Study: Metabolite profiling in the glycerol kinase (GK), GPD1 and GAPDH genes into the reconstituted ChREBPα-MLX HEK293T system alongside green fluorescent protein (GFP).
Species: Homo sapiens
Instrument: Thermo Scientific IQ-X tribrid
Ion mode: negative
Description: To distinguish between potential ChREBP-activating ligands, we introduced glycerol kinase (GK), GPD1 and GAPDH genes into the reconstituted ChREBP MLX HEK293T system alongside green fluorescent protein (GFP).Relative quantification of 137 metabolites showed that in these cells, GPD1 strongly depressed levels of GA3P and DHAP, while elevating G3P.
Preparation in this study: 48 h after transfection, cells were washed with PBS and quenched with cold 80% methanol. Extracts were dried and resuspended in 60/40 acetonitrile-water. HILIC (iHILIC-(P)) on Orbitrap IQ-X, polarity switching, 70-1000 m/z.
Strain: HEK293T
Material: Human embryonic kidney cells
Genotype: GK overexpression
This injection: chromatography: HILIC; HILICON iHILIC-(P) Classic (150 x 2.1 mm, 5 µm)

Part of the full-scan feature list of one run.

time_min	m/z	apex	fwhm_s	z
10.16	493.946	1.7e5	6	2
10.16	273.465	1.1e5	9	2
10.16	111.020	1.1e5	11	1
10.16	252.961	9.3e4	8	2
10.16	301.531	5.2e4	8	-
10.16	520.916	4.9e4	11	1
10.16	564.951	4.0e4	9	1
10.16	392.903	3.8e4	9	1
10.16	547.936	3.6e4	9	1
10.16	554.500	2.6e4	8	2
10.16	505.432	2.5e4	8	-
10.16	240.977	2.4e4	8	-
10.16	512.923	2.1e4	8	-
10.16	473.474	2.1e4	6	-
10.16	124.007	2.1e4	6	-
10.16	735.929	1.7e4	6	2
10.16	602.907	1.6e4	11	1
10.16	281.972	1.5e4	9	-
10.16	274.464	1.5e4	9	2
10.16	746.915	1.5e4	6	2
10.16	269.950	1.5e4	8	2
10.18	542.886	1.9e4	11	1
10.18	262.057	1.5e4	9	-
10.21	175.025	2.9e4	8	-
10.21	96.977	1.9e4	31	-
10.21	174.041	1.5e4	17	-
10.26	205.035	7.3e4	8	1
10.26	89.021	2.4e4	19	-
10.29	101.024	1.1e5	27	-
10.29	134.895	3.7e4	14	-
10.29	773.197	1.3e4	6	1
10.32	303.458	3.1e4	8	2
10.32	172.958	2.3e4	14	-
10.32	585.954	1.9e4	9	-
10.32	607.924	1.8e4	8	1
10.32	112.054	1.7e4	14	-
10.32	134.925	1.2e4	11	-
10.34	117.019	1.9e5	5	1
10.34	76.970	1.3e5	19	-
10.34	116.928	3.0e4	17	-
